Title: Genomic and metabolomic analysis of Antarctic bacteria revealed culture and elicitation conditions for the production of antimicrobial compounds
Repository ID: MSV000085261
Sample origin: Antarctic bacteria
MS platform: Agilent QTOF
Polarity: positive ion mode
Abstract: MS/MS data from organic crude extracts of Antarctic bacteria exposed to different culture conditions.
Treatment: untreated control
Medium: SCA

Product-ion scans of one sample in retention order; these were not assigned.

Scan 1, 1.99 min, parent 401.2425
189.115 (160), 217.123 (86), 218.174 (152), 240.121 (82), 259.144 (146), 329.211 (211), 341.202 (83), 373.229 (999), 374.235 (117), 384.211 (181)

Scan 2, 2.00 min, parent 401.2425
80.040 (521), 187.070 (533), 188.080 (393), 327.227 (853), 329.208 (999), 330.208 (364), 330.224 (415), 355.222 (623), 373.231 (393), 385.236 (420)

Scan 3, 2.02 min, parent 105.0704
51.014 (79), 53.031 (31), 65.030 (27), 74.003 (28), 77.030 (999), 78.031 (40), 79.046 (345), 80.049 (60), 92.037 (35), 103.045 (247)

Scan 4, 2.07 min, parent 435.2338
59.056 (244), 59.069 (148), 60.077 (282), 282.809 (146), 293.164 (97), 329.324 (239), 391.189 (161), 413.126 (170), 417.165 (152), 435.229 (999)

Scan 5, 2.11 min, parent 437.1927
59.047 (104), 87.042 (392), 100.956 (97), 153.019 (52), 159.070 (181), 192.132 (173), 303.118 (107), 304.190 (145), 321.193 (53), 437.197 (999)

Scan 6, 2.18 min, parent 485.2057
58.066 (49), 217.132 (61), 238.113 (19), 351.148 (15), 403.174 (13), 407.338 (51), 443.203 (81), 444.207 (26), 467.259 (15), 485.205 (999)

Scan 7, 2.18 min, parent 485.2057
59.058 (177), 81.068 (233), 106.036 (191), 134.072 (164), 158.066 (245), 352.133 (245), 443.188 (557), 444.201 (188), 445.198 (248), 485.203 (999)

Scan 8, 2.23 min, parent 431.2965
64.979 (30), 70.065 (24), 189.141 (32), 342.175 (39), 347.040 (26), 351.130 (38), 391.196 (26), 398.283 (40), 399.234 (41), 431.296 (999)

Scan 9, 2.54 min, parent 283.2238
57.086 (309), 69.086 (142), 71.105 (999), 81.087 (462), 85.120 (561), 99.134 (203), 130.981 (62), 175.126 (103), 177.178 (67), 223.158 (164)

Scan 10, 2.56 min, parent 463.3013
68.020 (252), 95.045 (204), 111.039 (999), 127.034 (345), 186.081 (414), 200.095 (209), 291.130 (318), 294.155 (316), 337.171 (366), 377.185 (287)

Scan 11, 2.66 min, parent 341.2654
109.106 (102), 123.116 (193), 139.001 (48), 164.065 (94), 196.116 (131), 283.258 (73), 341.261 (999)

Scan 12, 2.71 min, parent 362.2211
59.047 (15), 134.061 (11), 143.158 (6), 154.080 (8), 209.137 (6), 292.144 (9), 334.188 (10), 362.223 (999)

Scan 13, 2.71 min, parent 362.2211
57.071 (16), 71.083 (26), 80.054 (35), 108.040 (17), 110.062 (13), 290.123 (20), 330.189 (14), 334.191 (40), 347.200 (16), 362.220 (999)

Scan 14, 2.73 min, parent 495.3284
179.107 (17), 197.113 (19), 222.113 (17), 321.201 (55), 335.216 (50), 339.211 (178), 340.213 (44), 353.221 (43), 354.227 (22), 495.329 (999)

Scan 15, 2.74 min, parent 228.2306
60.046 (198), 214.096 (67), 228.232 (999)

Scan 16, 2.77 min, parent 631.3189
525.260 (6), 532.431 (8), 545.096 (11), 597.483 (16), 613.364 (12), 627.809 (14), 631.321 (999)

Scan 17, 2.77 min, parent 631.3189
263.127 (16), 375.194 (21), 391.122 (17), 391.902 (15), 449.157 (16), 515.290 (14), 529.207 (19), 539.302 (18), 543.281 (16), 631.320 (999)

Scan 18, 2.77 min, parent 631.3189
62.978 (56), 332.150 (79), 349.182 (49), 391.140 (65), 391.211 (41), 392.149 (45), 409.148 (53), 522.331 (36), 570.344 (33), 631.318 (999)

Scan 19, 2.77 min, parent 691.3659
68.047 (61), 327.214 (62), 384.192 (39), 460.312 (80), 551.501 (782), 552.507 (277), 553.500 (40), 647.395 (38), 689.486 (32), 691.365 (999)

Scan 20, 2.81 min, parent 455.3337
455.336 (999)

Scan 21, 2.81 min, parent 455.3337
455.336 (999)

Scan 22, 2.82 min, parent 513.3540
230.167 (6), 455.332 (57), 456.354 (28), 513.350 (999)

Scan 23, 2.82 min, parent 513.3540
59.060 (102), 110.094 (68), 157.080 (71), 201.079 (59), 220.163 (194), 224.102 (88), 239.146 (67), 241.121 (67), 282.058 (204), 513.359 (999)

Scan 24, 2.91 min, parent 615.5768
133.082 (16), 139.108 (23), 281.208 (26), 285.201 (24), 290.162 (35), 441.319 (20), 583.416 (38), 601.426 (87), 602.436 (19), 615.577 (999)

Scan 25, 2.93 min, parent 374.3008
220.099 (84), 374.300 (999)

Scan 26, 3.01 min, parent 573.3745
143.042 (47), 276.157 (111), 286.123 (14), 340.220 (70), 373.230 (28), 454.318 (25), 555.364 (11), 573.378 (999)

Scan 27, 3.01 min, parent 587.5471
336.213 (7), 587.547 (999)

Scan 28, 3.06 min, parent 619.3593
249.106 (21), 369.141 (26), 383.118 (29), 391.204 (112), 495.320 (59), 585.464 (45), 603.453 (28), 613.467 (55), 619.358 (999)

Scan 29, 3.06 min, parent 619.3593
59.048 (97), 278.097 (79), 311.178 (73), 391.208 (200), 486.910 (60), 490.303 (44), 499.310 (43), 574.348 (51), 590.350 (36), 619.356 (999)

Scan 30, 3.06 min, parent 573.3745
335.194 (55), 341.312 (40), 488.315 (40), 516.366 (39), 559.456 (34), 571.021 (41), 573.373 (999)
